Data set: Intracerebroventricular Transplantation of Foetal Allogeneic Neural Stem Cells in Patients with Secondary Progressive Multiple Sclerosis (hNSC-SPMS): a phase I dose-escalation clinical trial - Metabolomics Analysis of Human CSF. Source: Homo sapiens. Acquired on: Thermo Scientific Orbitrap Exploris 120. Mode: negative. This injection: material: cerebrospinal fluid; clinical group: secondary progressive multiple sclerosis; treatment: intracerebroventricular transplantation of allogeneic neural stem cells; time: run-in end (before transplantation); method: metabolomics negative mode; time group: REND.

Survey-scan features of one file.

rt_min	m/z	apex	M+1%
2.23	611.4019	1.8e5	-
2.23	155.8742	1.3e5	-
2.23	331.0507	1.3e5	-
2.23	893.1561	1.1e6	-
2.23	894.1567	1.1e6	78
2.23	311.2228	9.7e5	23
2.23	352.2067	8.4e5	-
2.23	403.2886	7.5e5	-
2.23	283.2643	7.2e5	-
2.23	803.1060	6.0e5	-
2.23	225.1497	5.1e5	-
2.23	315.2541	4.7e5	-
2.23	366.1634	3.7e5	-
2.23	593.3732	3.1e5	-
2.23	391.2704	2.7e5	-
2.23	284.9744	2.2e5	-
2.23	656.1600	2.0e5	-
2.23	427.1821	2.0e5	-
2.23	450.2969	1.8e5	-
2.23	474.3878	1.6e5	-
2.23	226.0072	1.6e5	-
2.23	348.2032	1.5e5	-
2.23	227.0045	1.5e5	-
2.23	731.0664	1.2e5	-
2.23	159.9393	1.2e5	-
2.23	804.1978	1.1e5	-
2.23	149.9448	1.1e5	-
2.23	387.2936	1.1e5	-
2.23	71.0139	9.1e4	-
2.23	143.0714	8.8e4	-
2.23	585.5283	8.7e4	-
2.23	165.0193	7.8e4	-
2.23	225.0076	1.0e6	-
2.23	240.0229	9.0e5	-
2.23	306.1967	7.1e5	28
2.23	405.2857	7.1e5	29
2.23	669.1749	5.3e5	58
2.23	377.2990	5.2e5	-
2.23	465.3073	4.0e5	-
2.23	805.1042	2.8e5	55
2.23	469.2927	1.8e5	-
2.23	171.1026	1.7e5	-
2.23	381.2412	1.6e5	-
2.23	941.1610	1.3e5	-
2.23	134.0472	1.2e5	-
2.23	857.0930	1.2e5	-
2.23	201.9575	9.2e4	-
2.23	354.2033	8.0e4	-
2.23	271.2278	6.5e4	-
2.24	389.0767	1.1e6	25
2.24	563.3805	9.7e5	-
2.24	259.1191	9.7e5	-
2.24	417.3406	9.6e5	-
2.24	435.0820	9.3e5	-
2.24	427.0500	8.0e5	21
2.24	300.0300	7.5e5	-
2.24	83.0502	6.3e5	-
2.24	319.1403	6.1e5	-
2.24	426.0526	3.8e5	-
2.24	403.3248	3.0e5	-
2.24	135.8948	2.7e5	-
2.24	536.3809	1.6e5	-
2.24	519.1035	1.5e5	-
2.24	795.5509	1.3e5	-
2.24	954.1228	1.3e5	-
2.24	381.0296	9.7e4	-
2.24	222.1249	9.4e4	-
2.24	508.0312	8.5e4	-
2.24	522.1377	7.9e4	-
2.24	160.9355	7.4e4	-
2.24	522.0830	7.4e4	-
2.24	821.1164	2.7e5	74
2.24	391.2890	2.5e5	-
2.24	368.2652	2.2e5	-
2.24	701.5941	1.7e5	50
2.24	275.0365	1.2e5	-
2.24	509.0100	1.2e5	-
2.25	407.2655	8.8e5	-
2.25	243.1966	7.6e5	-
2.25	451.0226	4.4e5	34
2.25	804.1064	3.4e5	-
2.25	403.2703	3.0e5	-
2.25	577.0495	1.9e5	-
2.25	379.2161	7.4e5	-
2.25	619.2830	4.6e5	-
2.25	126.9050	2.0e5	-
2.26	173.0252	1.3e6	-
2.26	301.0412	9.4e5	-
2.26	317.0551	9.2e5	-
2.26	930.1337	5.3e5	-
2.26	821.5666	3.1e5	-
2.26	103.0401	2.9e5	-
2.26	645.1307	2.7e5	-
2.26	210.0124	6.0e5	-
2.26	136.8632	5.4e5	-
2.26	486.0195	3.7e5	-
2.26	125.9001	3.4e5	-
2.26	129.0557	2.3e5	-
2.27	302.9850	7.7e5	-
2.27	343.1709	6.8e5	-
2.27	528.0705	5.5e5	-
2.27	511.0798	4.5e5	-
2.27	929.1324	3.5e5	-
2.27	409.1362	3.4e5	-
2.27	253.1422	8.3e5	-
2.27	377.2904	4.3e5	-
2.27	253.2174	2.5e5	-
2.27	932.1305	2.1e5	-
2.27	421.1485	1.9e5	-
2.27	467.2323	1.7e5	-
2.28	426.1872	2.8e5	-
2.28	302.0227	2.5e5	-
2.28	471.0797	7.8e5	-
2.28	226.9869	7.5e5	-
2.28	509.0092	5.4e5	41
2.28	479.1081	5.2e5	-
2.28	744.1400	5.1e5	-
2.28	503.0691	4.6e5	-
2.28	581.1041	4.4e5	-
2.28	495.0491	2.4e5	-
2.28	527.0207	1.8e5	-
2.28	116.9725	1.2e5	-
2.28	408.2686	1.1e5	-
2.28	221.8005	2.5e5	-
2.28	147.9589	1.5e5	-
2.29	523.0620	5.1e5	51
2.29	505.0519	4.7e5	42
2.29	411.0184	3.8e5	-
2.29	596.1023	3.1e5	49
2.29	311.0630	2.8e5	-
2.29	954.1232	1.9e5	49
2.29	876.5061	1.9e5	-
2.29	165.0193	1.8e5	-
2.29	366.1660	1.5e5	-
2.29	135.8948	1.4e5	-
2.29	340.2034	1.4e5	-
2.29	115.0401	1.4e5	-
2.29	372.2941	1.3e5	-
2.29	226.0072	1.0e5	-
2.29	225.0076	5.2e5	-
2.29	301.0059	5.1e5	-
2.29	167.0201	3.6e5	-
2.29	282.9951	3.2e5	-
2.29	443.1415	1.9e5	-
2.29	953.1228	1.9e5	-
2.29	293.1793	1.6e5	-
2.29	469.2923	1.2e5	-
2.29	284.2676	1.1e5	-
2.29	112.0516	8.6e4	-
2.30	317.0723	1.2e6	-
2.30	463.0954	9.8e5	-
2.30	357.0138	7.3e5	22
2.30	356.0843	6.2e5	-
2.30	619.2832	5.9e5	-
2.30	242.0384	5.8e5	-
2.30	136.8632	4.6e5	-
2.30	367.1253	3.7e5	-
2.30	745.1183	2.7e5	57
2.30	465.0923	2.5e5	-
2.30	439.1831	1.7e5	-
2.30	391.2888	1.6e5	-
2.30	300.0847	1.1e5	-
2.30	255.1967	9.2e4	-
2.30	639.0317	4.0e5	-
2.31	593.1224	7.8e5	42
2.31	271.2279	5.8e5	-
2.31	487.0171	5.1e5	-
2.31	248.0799	4.8e5	-
2.31	715.1261	2.6e5	-
2.31	512.0389	2.4e5	-
2.31	732.1166	1.6e5	70
2.31	617.1017	1.5e5	-
2.31	368.2172	1.4e5	-
2.31	948.1817	9.4e4	-
2.31	463.0590	1.2e6	35
2.31	595.1198	1.0e6	48
2.31	729.1416	1.0e6	72
2.31	539.0922	9.6e5	22
2.31	339.1998	5.9e5	-
2.31	662.0561	5.6e5	-
2.31	945.1832	2.7e5	-
2.31	469.2830	2.4e5	-
2.31	418.3442	2.1e5	-
2.31	391.0195	2.0e5	-
2.31	655.0690	1.9e5	-
2.31	821.5668	1.2e5	-
2.32	269.2122	4.6e5	-
2.32	377.0389	3.3e5	-
2.32	166.9937	2.8e5	-
2.32	256.2364	1.6e5	-
2.32	82.9541	2.7e5	-
2.32	197.1547	2.3e5	-
2.32	161.9136	9.6e4	-
2.32	71.0139	8.4e4	-
2.32	110.9758	7.1e4	-
2.32	669.1207	9.1e5	53
2.32	705.0971	4.3e5	67
2.32	794.5473	1.6e5	-
2.32	361.2781	1.1e5	-
2.32	404.2918	9.0e4	-
2.32	134.0472	8.8e4	-
2.32	359.0476	7.4e4	-
2.32	160.9367	7.2e4	-
2.33	499.0721	1.3e6	-
2.33	445.0848	8.0e5	-
2.33	501.0687	5.9e5	-
2.33	463.0954	4.9e5	-
2.33	526.0909	4.2e5	31
2.33	68.9958	3.2e5	-
2.33	943.1839	2.7e5	82
2.33	342.1777	2.4e5	-
2.33	946.1833	2.1e5	67
2.33	253.0753	2.1e5	-
2.33	465.0925	1.3e5	-
2.33	831.5952	7.2e4	-
2.33	392.3094	4.2e5	-
2.33	221.1547	3.8e5	-
2.33	333.1380	2.4e5	-
2.33	275.0364	2.4e5	-
2.33	377.2987	1.9e5	-
2.33	427.1820	1.2e5	-
2.33	535.4130	1.0e5	-
2.33	159.9425	9.4e4	-
2.33	66.0098	9.0e4	-
2.33	149.0608	8.5e4	-
2.33	806.1058	8.1e4	-
2.33	844.5632	8.0e4	-
2.34	367.2618	1.2e6	25
2.34	933.1288	1.7e5	-
2.34	355.2492	1.3e5	-
2.34	493.0333	1.0e5	-
2.34	792.5761	9.2e4	-
2.34	450.2969	9.1e4	-
2.34	381.1953	8.9e4	-
2.34	793.1676	8.0e4	-
2.34	485.0199	9.3e5	-
2.34	509.0645	7.9e5	-
2.34	333.2283	7.9e5	-
2.34	526.2025	9.5e4	-
2.34	215.0328	7.6e4	-
2.34	420.1541	6.3e4	-
2.35	507.0308	1.1e6	-
2.35	436.0410	8.0e5	-
2.35	413.0153	7.7e5	-
2.35	357.0134	6.8e5	-
2.35	487.0168	5.4e5	-
2.35	437.1277	4.6e5	-
2.35	377.0389	4.5e5	-
2.35	659.0272	1.8e5	61
2.35	94.9808	1.5e5	-
2.35	439.1832	1.4e5	-
2.35	217.8539	1.3e5	-
2.35	435.0092	1.3e5	-
2.35	138.8601	1.3e5	-
2.35	443.1416	1.0e5	-
2.35	485.2710	8.5e4	-
2.35	563.2484	8.2e4	-
2.35	91.0229	7.8e4	-
2.35	155.8741	7.5e4	-
2.35	143.0714	6.6e4	-
2.35	444.2450	2.2e5	-
2.35	701.5941	1.3e5	-
2.35	358.9933	1.2e5	-
2.35	88.0040	1.1e5	-
2.35	100.9336	9.9e4	-
2.36	931.1308	3.3e5	-
2.36	653.0862	1.7e5	-
2.36	401.1406	1.4e5	-
2.36	201.9575	1.1e5	-
2.36	956.1516	9.5e4	80
2.36	368.2188	7.7e4	-
2.36	378.2938	7.2e4	-
2.36	389.0402	8.1e5	23
2.36	343.1710	7.8e5	19
2.36	366.2685	7.5e5	-
2.36	515.4502	6.6e5	39
2.36	65.0145	6.3e5	-
2.36	515.0670	5.4e5	-
2.36	806.1348	5.2e5	74
2.36	517.0635	2.6e5	-
2.36	491.3595	2.5e5	-
2.36	803.1600	2.1e5	74
2.36	789.1442	2.0e5	49
2.36	237.0440	2.0e5	-
2.36	440.0689	1.8e5	-
2.36	156.9447	1.7e5	-
2.36	403.3248	1.4e5	-
2.36	821.1162	1.1e5	-
2.36	224.8035	1.1e5	-
2.36	348.2032	1.1e5	-
2.36	255.0877	1.0e5	-
2.36	614.3578	9.8e4	-
2.36	126.9359	8.5e4	-
2.36	279.1636	8.1e4	-
2.37	123.9021	7.0e5	-
2.37	559.0388	5.3e5	37
2.37	136.8632	4.6e5	-
2.37	297.2436	3.3e5	-
2.37	586.0578	2.5e5	-
2.37	655.1590	1.2e5	-
2.37	468.9885	1.0e5	-
2.37	672.1491	2.4e5	47
2.37	512.3618	1.9e5	-
2.37	445.1125	1.9e5	-
2.37	417.2856	1.0e5	-
2.37	199.1704	9.7e4	-
2.37	169.8338	8.0e4	-
2.37	285.2436	7.3e4	-
2.38	519.1037	1.2e6	41
2.38	645.1306	8.1e5	43
2.38	635.0372	7.3e5	-
2.38	599.0602	7.1e5	46
2.38	637.0336	4.2e5	-
2.38	536.3808	2.2e5	46
2.38	464.1135	1.0e5	-
2.38	409.2726	1.2e6	-
2.38	419.3016	4.7e5	-
2.38	411.2698	3.3e5	-
2.38	669.1754	2.3e5	59
2.38	236.0963	2.2e5	-
2.38	373.0622	2.0e5	-
2.38	441.2629	1.9e5	-
2.38	525.2011	1.9e5	-
2.38	163.0400	1.3e5	-
2.39	265.1479	4.9e5	-
2.39	167.0200	2.4e5	-
2.39	450.0928	1.3e6	41
2.39	74.9908	1.2e6	-
2.39	595.1016	9.4e5	36
2.39	247.0439	8.5e5	-
2.39	169.0343	5.6e5	-
2.39	300.0257	5.6e5	-
2.39	282.9952	4.6e5	-
2.39	359.0475	4.5e5	-
2.39	120.0316	3.8e5	-
2.39	150.9888	3.3e5	-
2.39	112.9881	2.7e5	-
2.39	507.0853	2.5e5	-
2.39	275.0545	2.0e5	-
2.39	118.0159	1.4e5	-
2.39	117.9319	1.4e5	-
2.39	114.9493	1.3e5	-
2.40	525.0413	2.6e5	-
2.40	160.0377	2.0e5	-
2.40	248.5817	1.8e5	-
2.40	407.2569	9.3e5	-
2.40	135.9710	1.9e5	-
2.40	84.9512	1.6e5	-
2.40	823.1147	1.6e5	-
2.41	417.2856	3.9e5	-
2.41	821.1163	2.0e5	-
2.41	503.0651	1.3e6	-
2.41	445.0847	1.2e6	26
2.41	523.1164	1.1e6	-
2.41	408.2688	1.3e5	-
2.42	539.0934	9.9e5	-
2.42	305.9637	5.0e5	-
2.42	437.0249	1.2e6	22
2.42	92.0215	8.1e5	-
2.42	495.0488	5.8e5	-
2.42	639.0317	5.0e5	-
2.42	531.0465	4.7e5	43
2.42	662.0559	3.8e5	53
2.43	744.1944	1.2e6	68
2.43	168.0373	1.2e6	-
2.43	317.0723	8.4e5	-
2.43	468.2896	7.8e5	16
2.43	134.8661	7.3e5	-
2.43	169.0345	4.7e5	-
2.43	299.0506	4.0e5	-
2.43	661.0249	3.2e5	-
2.43	583.0286	2.4e5	-
2.43	173.0251	2.4e5	-
2.43	617.4815	2.0e5	-
2.43	645.0660	1.9e5	-
2.43	275.0545	1.8e5	-
2.43	783.0697	1.7e5	-
2.43	585.5286	1.5e5	-
2.43	92.0216	1.3e6	-
2.43	167.0451	1.1e6	-
2.43	134.8648	1.1e6	-
2.43	74.9907	8.6e5	-
2.43	150.0128	7.7e5	-
2.43	505.0516	6.4e5	36
2.43	125.9003	3.9e5	-
2.43	93.0013	3.8e5	-
2.43	243.0533	2.2e5	-
2.43	773.2046	2.1e5	-
2.43	727.1798	2.0e5	-
2.43	66.0098	1.8e5	-
2.43	389.1014	1.6e5	-
2.43	103.0037	1.6e5	-
2.43	147.9589	1.3e5	-
2.44	745.1184	8.3e5	68
2.44	250.1448	7.5e5	-
2.44	726.1786	2.6e5	-
2.44	359.0838	2.0e5	-
2.44	656.0686	1.9e5	-
2.44	100.9336	1.7e5	-
2.44	163.0401	1.2e5	-
